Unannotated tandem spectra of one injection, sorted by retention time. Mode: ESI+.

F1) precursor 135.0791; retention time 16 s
93.045  100
94.053  91
135.079  60
84.032  10
95.061  3
83.024  3
95.056  3

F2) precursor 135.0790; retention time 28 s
93.045  100
94.053  91
135.079  60
84.032  10
95.056  3
95.061  3
83.024  3
68.037  2

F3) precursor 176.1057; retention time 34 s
135.079  100
176.106  47
134.071  42
82.053  23
108.068  12
94.053  11
95.060  10
153.090  6
136.083  5
93.045  5
161.082  5
83.060  4
120.056  3
67.042  2
86.024  2

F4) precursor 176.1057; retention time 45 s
135.079  100
134.071  41
176.106  41
82.053  18
108.068  12
94.053  10
95.061  8
153.090  6
93.045  5
136.083  5
161.082  4
83.060  3
120.056  2
136.063  2

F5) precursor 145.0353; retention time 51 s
122.019  100
84.960  92
121.966  58
102.970  19
62.929  8
97.008  7
120.981  7
103.956  6
100.112  5
56.965  4
118.968  4
55.935  3
90.948  3
104.009  2
85.963  2
85.040  2
116.972  2
78.997  2

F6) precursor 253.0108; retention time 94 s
99.987  100
136.008  88
117.998  74
229.996  34
211.985  32
58.961  30
154.019  30
188.968  25
206.979  10
90.977  9
115.964  9
60.053  9
76.971  8
200.919  8
59.050  8
212.947  7
234.947  7
210.952  7

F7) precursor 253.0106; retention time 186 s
117.998  100
136.008  73
99.987  71
229.994  45
211.984  37
154.018  31
58.961  19
206.979  13
188.969  13
115.965  13
90.977  12
228.916  9
218.945  8
101.968  7
58.974  6

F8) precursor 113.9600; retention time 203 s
72.937  100
71.029  93
90.948  41
96.081  19
80.035  18
55.935  15
113.964  13
108.958  10
91.001  9
90.001  8
79.054  4
70.065  3
99.006  2
62.024  2
92.000  2

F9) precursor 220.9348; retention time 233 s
90.977  100
174.985  31
198.001  13
161.061  4
151.013  4
87.937  3
84.960  3
73.964  3

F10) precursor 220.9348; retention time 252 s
90.977  100
174.985  33
198.001  15
198.985  4
143.059  3

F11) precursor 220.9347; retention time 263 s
90.977  100
174.985  30
198.001  15
179.991  4
206.234  3
156.812  3

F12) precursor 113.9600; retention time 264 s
71.029  100
72.937  83
90.948  36
96.081  23
80.035  17
55.935  14
113.964  11
91.001  10
90.001  9
108.958  5
79.054  5
70.066  2
62.024  2
69.070  2
72.081  2

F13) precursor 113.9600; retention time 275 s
71.029  100
72.937  85
90.948  37
96.081  24
80.035  22
55.935  15
113.964  10
91.001  10
108.958  7
100.024  5
70.066  5
90.001  3
91.057  3
79.054  2
72.081  2
71.930  2

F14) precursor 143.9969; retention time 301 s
84.960  100
122.019  66
79.018  37
88.023  20
102.970  19
121.966  17
120.024  9
120.981  9
70.013  8
97.008  7
56.965  6
85.040  5
116.972  3
62.929  3
103.955  2

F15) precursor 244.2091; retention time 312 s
244.206  100
226.181  14
226.218  11
221.934  3
92.105  3

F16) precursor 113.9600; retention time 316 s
71.029  100
72.937  55
90.948  20
80.035  17
96.081  16
55.935  13
91.001  13
99.006  7
90.001  7
113.964  6
79.055  5
108.958  5
72.081  4
62.024  4
100.024  4
69.070  4
100.006  2
91.057  2

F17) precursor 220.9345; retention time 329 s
90.977  100
174.985  27
198.000  12
113.065  3

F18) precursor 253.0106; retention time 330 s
136.008  100
117.997  61
99.987  57
229.995  38
211.984  32
154.019  14
58.961  12
90.977  12
116.002  12
115.964  11
206.980  9
188.968  8
221.801  7
58.980  6
85.101  6
56.072  6

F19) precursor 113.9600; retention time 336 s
71.029  100
72.937  44
90.948  20
80.035  15
96.081  15
55.935  10
91.001  8
113.964  6
90.001  6
62.024  5
79.054  4
108.958  3
69.070  2
70.066  2
100.024  2

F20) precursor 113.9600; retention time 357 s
71.029  100
72.937  48
90.948  20
80.035  17
96.081  16
55.935  12
91.001  11
90.001  8
113.964  6
108.958  5
100.024  5
70.065  4
91.999  3
62.024  2
81.996  2
79.054  2

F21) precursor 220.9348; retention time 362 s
90.977  100
174.986  27
198.001  14
178.121  4

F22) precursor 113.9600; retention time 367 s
71.029  100
72.937  44
80.035  21
90.948  21
96.081  17
55.935  11
91.001  10
113.964  7
90.001  5
62.024  5
99.006  5
70.065  4
100.006  4
92.000  4
100.024  2

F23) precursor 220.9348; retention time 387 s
90.977  100
174.985  17
198.001  14

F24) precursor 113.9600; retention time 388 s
71.029  100
72.937  41
80.035  18
90.948  17
96.081  14
91.001  13
55.935  12
90.001  7
99.006  5
70.065  4
113.964  4
100.024  4
79.054  3
71.930  2
84.960  2

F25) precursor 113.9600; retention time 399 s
71.029  100
72.937  36
80.035  22
96.081  18
91.001  15
90.948  14
90.001  10
55.935  10
62.024  5
99.006  5
113.964  4
71.930  4
70.065  2
100.024  2
72.081  2

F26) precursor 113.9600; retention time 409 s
71.029  100
72.937  33
80.035  22
91.001  17
90.948  16
96.081  14
55.935  13
90.001  10
113.964  6
99.006  6
100.024  5
72.081  4
62.024  2
79.054  2

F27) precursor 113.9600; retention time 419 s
71.029  100
72.937  44
80.035  18
96.081  18
90.948  18
91.001  16
55.935  13
90.001  10
100.006  7
99.006  6
113.964  5
71.930  5
62.024  4
100.024  4
79.054  3
70.066  2
72.081  2
69.070  2
91.999  2
108.958  2

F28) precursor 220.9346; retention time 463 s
90.977  100
174.985  19
198.002  12
161.061  4
114.975  3
177.897  3
141.015  3
84.996  3

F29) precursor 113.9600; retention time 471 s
71.029  100
80.035  25
72.937  21
91.001  14
96.081  11
90.948  9
90.001  8
55.935  6
100.006  5
62.024  4
79.054  4
99.006  4

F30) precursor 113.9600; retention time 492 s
71.029  100
80.035  24
72.937  23
91.001  15
96.081  14
55.935  10
90.948  9
90.001  8
99.006  6
100.024  5
62.024  5
70.066  3
71.929  3

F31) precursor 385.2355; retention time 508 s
385.235  100
232.927  13
59.050  12
383.291  8
102.014  7
263.722  7
270.782  7
228.114  6

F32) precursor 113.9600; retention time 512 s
71.029  100
72.937  23
80.035  22
91.001  14
96.081  12
90.001  12
55.935  10
90.948  10
99.006  8
100.024  5
79.054  4
62.024  4
71.930  4
100.006  4
69.070  2

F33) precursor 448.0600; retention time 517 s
339.990  100
366.977  64
355.015  55
272.741  8
420.867  8
210.897  7
103.934  7
70.944  7
122.045  7
60.976  6
67.991  6

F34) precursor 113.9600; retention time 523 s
71.029  100
72.937  25
80.035  24
91.001  15
96.081  12
55.935  11
90.001  10
90.948  8
62.024  6
100.006  5
100.024  5
99.006  5
71.930  5
72.081  3
113.964  2

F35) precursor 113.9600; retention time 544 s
71.029  100
80.035  23
91.001  19
72.937  17
90.001  13
96.081  12
90.948  10
99.006  9
55.935  8
62.024  5
71.930  5
100.006  4
100.024  4
70.066  4
79.055  3

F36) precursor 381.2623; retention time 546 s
381.262  100
171.063  39
59.050  21
202.770  4
201.163  4
214.219  4

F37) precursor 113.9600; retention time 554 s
71.029  100
80.035  23
72.937  18
91.001  17
90.001  14
96.081  11
99.006  8
55.935  8
90.948  7
62.024  4
71.930  4
100.006  4

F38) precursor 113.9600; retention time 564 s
71.029  100
72.937  21
91.001  20
80.035  18
90.001  15
96.081  11
99.006  10
90.948  8
55.935  8
100.006  6
71.930  4
62.024  4
72.081  3
79.054  3
100.024  3

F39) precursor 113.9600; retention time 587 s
71.029  100
80.035  22
91.001  20
72.937  18
90.001  15
99.006  9
96.081  8
55.935  7
90.948  7
71.930  4
62.024  4
100.024  4
100.006  4
113.964  3
81.996  3

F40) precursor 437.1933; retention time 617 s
437.194  100
151.076  25
202.252  5
63.010  4

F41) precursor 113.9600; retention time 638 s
71.029  100
91.001  26
80.035  18
72.937  18
90.001  17
99.006  11
90.948  8
96.081  7
55.935  6
100.006  6
71.930  6
100.024  5
62.024  5

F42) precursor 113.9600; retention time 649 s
71.029  100
80.035  20
91.001  19
90.001  17
72.937  16
99.006  9
96.081  6
62.024  6
55.935  6
90.948  6
100.006  5
71.930  5
92.000  3
100.024  3
81.996  3
79.054  3

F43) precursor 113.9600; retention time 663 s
71.029  100
91.001  17
90.001  16
72.937  14
80.035  14
99.006  10
90.948  7
100.006  7
96.081  6
55.935  5
62.024  4
71.930  4
100.024  3
79.054  3
92.000  3
69.070  2
72.081  2

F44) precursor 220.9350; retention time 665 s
90.977  100
57.070  54
174.985  15
198.002  8
165.091  6
88.028  5
88.903  4
184.926  4

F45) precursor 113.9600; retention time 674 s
71.029  100
72.937  21
91.001  20
80.035  20
90.001  18
99.006  11
90.948  10
55.935  6
71.930  6
96.080  6
100.006  5
62.024  3
72.081  3
79.054  3
100.025  3

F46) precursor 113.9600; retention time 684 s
71.029  100
91.001  20
80.035  18
72.937  18
90.001  17
99.006  11
90.948  9
100.006  6
71.930  6
55.935  6
96.081  5
100.024  4
62.024  3
91.999  3

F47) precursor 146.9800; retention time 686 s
123.964  100
124.015  44
64.928  15
84.960  11
105.954  8
122.020  5
142.026  5
146.981  4
88.953  2

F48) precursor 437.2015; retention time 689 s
163.039  100
377.135  67
235.914  45
336.948  44
86.952  42
70.930  41

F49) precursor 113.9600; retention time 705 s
71.029  100
72.937  21
80.035  21
91.001  21
90.001  19
90.948  11
99.006  10
55.935  5
71.930  5
100.006  4
62.024  4
100.024  4
96.081  4
81.996  3
113.964  3
92.000  3
72.081  3
108.959  2

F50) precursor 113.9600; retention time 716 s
71.029  100
72.937  27
91.001  26
80.035  19
90.001  19
90.948  10
99.006  9
71.930  7
55.935  7
100.006  7
113.964  4
62.024  4
96.081  4
100.024  4
92.000  3

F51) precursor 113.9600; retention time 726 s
71.029  100
91.001  24
72.937  24
90.001  20
80.035  19
99.006  13
90.948  10
100.006  7
62.024  6
71.930  6
55.935  5
100.024  4
96.081  4
92.000  3
108.958  3
69.070  3

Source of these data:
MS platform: Q-Exactive plus
Study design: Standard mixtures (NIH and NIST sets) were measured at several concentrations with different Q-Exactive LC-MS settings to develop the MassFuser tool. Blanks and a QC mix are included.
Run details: material: NIH standard mixture; method: MS1 resolution 17K, TOP8; dose: concentration level 4; run type: standard
Dataset: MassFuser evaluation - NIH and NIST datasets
